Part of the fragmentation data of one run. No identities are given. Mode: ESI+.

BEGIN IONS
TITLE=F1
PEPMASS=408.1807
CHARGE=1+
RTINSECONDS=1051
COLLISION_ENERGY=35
162.1316 107
262.2244 218
279.0609 999
333.2090 61
END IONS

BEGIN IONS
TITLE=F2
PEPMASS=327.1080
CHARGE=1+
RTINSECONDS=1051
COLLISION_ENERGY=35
175.0308 227
233.0222 77
246.0037 68
250.9354 999
283.1507 132
284.1333 265
299.0948 69
309.0663 324
317.8607 175
318.8202 88
END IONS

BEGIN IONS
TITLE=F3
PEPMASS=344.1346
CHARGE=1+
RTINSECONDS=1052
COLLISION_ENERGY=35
147.1827 714
165.0723 999
180.0882 102
182.0677 86
308.9052 171
327.2059 30
END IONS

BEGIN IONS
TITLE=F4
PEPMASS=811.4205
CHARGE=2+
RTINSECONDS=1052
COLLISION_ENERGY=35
666.2322 136
680.2541 560
680.9614 175
722.8099 118
736.8058 999
737.4953 373
788.5242 268
793.6477 148
1164.4945 115
1165.4946 215
END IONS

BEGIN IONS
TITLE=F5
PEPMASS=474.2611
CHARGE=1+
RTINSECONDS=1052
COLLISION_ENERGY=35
165.0511 98
222.1314 999
236.1365 98
456.2380 86
457.2713 271
END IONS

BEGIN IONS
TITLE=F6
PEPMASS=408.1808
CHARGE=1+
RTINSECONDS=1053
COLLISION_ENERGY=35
162.0647 124
261.8600 362
279.1116 999
333.2185 65
390.1833 34
END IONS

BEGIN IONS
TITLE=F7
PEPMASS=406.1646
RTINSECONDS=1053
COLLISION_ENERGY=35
259.1642 999
388.1079 59
END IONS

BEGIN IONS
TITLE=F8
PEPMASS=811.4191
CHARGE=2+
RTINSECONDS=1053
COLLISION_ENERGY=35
666.3140 149
680.2260 556
680.9572 150
722.7734 154
736.7742 999
737.4908 280
788.4822 211
793.6046 129
1164.4741 71
1165.5049 162
END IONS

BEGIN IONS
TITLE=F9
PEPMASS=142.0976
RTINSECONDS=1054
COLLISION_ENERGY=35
98.0264 999
106.8793 34
109.1102 50
115.1528 255
124.1255 300
125.0317 110
133.1080 94
END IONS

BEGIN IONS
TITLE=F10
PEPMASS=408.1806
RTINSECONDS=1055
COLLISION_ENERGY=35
162.0705 116
261.2592 150
262.0967 280
279.2202 999
333.1119 76
390.1485 46
END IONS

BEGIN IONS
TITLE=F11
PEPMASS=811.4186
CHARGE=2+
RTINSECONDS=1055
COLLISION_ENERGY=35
666.4090 141
679.8989 136
680.5690 392
722.7856 98
736.3362 137
737.0371 999
788.5347 153
793.5528 105
1066.4895 83
1165.5704 137
END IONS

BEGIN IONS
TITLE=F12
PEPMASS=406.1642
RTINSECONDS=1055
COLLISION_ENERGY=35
259.1221 999
277.0953 32
388.2295 72
END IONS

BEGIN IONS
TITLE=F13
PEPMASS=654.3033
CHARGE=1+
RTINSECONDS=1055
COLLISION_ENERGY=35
222.1800 990
327.1963 87
402.2037 692
415.4218 66
416.3541 241
433.2680 494
490.2090 74
500.3201 79
636.3296 999
637.2997 675
END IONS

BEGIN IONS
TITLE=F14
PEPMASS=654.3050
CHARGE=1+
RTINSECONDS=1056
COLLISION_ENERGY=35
222.1389 820
327.0458 134
384.3451 94
402.1290 999
416.2551 295
433.2097 500
473.2888 79
500.3432 87
636.2939 987
637.2634 747
END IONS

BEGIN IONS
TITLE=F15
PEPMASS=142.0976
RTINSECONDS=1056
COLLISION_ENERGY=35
98.0993 811
114.1062 102
133.1307 999
138.9963 58
END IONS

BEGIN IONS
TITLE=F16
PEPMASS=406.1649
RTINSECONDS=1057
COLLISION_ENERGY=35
259.1465 999
277.0077 47
388.1311 105
END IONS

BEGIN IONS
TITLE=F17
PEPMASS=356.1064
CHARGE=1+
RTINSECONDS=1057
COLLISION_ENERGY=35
123.0947 65
145.0008 57
163.0027 965
164.0234 999
259.8004 129
273.1175 75
281.3138 138
320.8930 87
338.1249 129
346.8977 137
END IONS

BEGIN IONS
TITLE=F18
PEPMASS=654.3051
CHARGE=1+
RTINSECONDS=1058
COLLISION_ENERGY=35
222.1241 209
327.0705 64
384.1898 86
402.1461 999
416.2366 89
433.1865 122
473.2747 54
474.4157 36
636.3270 420
637.2584 312
END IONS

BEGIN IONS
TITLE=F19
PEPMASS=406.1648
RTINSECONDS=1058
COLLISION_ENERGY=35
259.1537 999
277.0474 57
388.1601 130
END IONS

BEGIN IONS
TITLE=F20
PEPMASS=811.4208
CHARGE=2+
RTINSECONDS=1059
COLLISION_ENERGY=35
666.2196 129
680.2731 562
681.0088 193
722.7801 137
736.7653 999
737.4669 296
788.4993 211
793.7470 95
1165.5665 218
1222.5056 102
END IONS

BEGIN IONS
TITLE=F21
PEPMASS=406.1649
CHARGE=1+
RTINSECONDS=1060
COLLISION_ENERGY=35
259.1398 999
277.1592 66
388.1437 126
END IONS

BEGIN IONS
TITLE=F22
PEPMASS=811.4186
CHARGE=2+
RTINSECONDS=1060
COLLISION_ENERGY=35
666.2514 109
680.2560 385
680.8986 98
722.8830 107
736.9245 999
788.2827 139
789.0212 81
793.6485 95
1164.6174 79
1165.5615 129
END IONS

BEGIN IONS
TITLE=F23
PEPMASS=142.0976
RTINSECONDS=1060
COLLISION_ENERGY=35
98.0241 999
114.0289 233
124.0247 257
133.0810 52
END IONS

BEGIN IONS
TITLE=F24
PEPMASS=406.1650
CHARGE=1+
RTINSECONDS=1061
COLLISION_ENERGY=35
259.1294 999
277.1120 73
388.1198 134
END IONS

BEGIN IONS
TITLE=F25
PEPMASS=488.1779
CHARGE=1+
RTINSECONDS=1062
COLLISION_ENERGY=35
144.1181 128
162.1740 34
270.0946 201
288.0788 710
306.0536 999
470.1339 126
END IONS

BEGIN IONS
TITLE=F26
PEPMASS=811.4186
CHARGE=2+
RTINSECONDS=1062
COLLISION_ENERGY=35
666.2708 100
680.3891 500
722.9391 119
736.9830 999
788.3672 99
789.0032 70
793.5295 82
1164.5433 75
1165.5349 151
1222.5359 66
END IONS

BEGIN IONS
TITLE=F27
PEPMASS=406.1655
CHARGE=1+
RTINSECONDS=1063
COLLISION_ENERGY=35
259.1492 999
277.0214 83
388.1314 134
END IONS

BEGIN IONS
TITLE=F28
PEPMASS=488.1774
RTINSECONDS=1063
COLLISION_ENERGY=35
144.1310 165
270.1189 202
287.9486 796
306.0267 999
470.2353 98
END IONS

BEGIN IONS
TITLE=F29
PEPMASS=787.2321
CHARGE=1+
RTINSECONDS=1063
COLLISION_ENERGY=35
317.1523 248
462.9787 634
596.5313 210
624.6475 233
641.0460 351
654.8134 271
713.7445 583
769.3621 999
769.9779 329
773.1000 223
END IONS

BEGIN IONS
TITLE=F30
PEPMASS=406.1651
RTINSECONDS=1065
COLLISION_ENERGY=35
259.1513 999
277.0163 71
388.1389 149
END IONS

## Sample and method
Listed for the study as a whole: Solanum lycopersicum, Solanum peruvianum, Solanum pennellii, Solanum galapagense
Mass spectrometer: LTQ-FT (Thermo Fisher Scientific)
Run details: tissue: fruit; organism: Solanum pennellii; cultivar: LA0716
Data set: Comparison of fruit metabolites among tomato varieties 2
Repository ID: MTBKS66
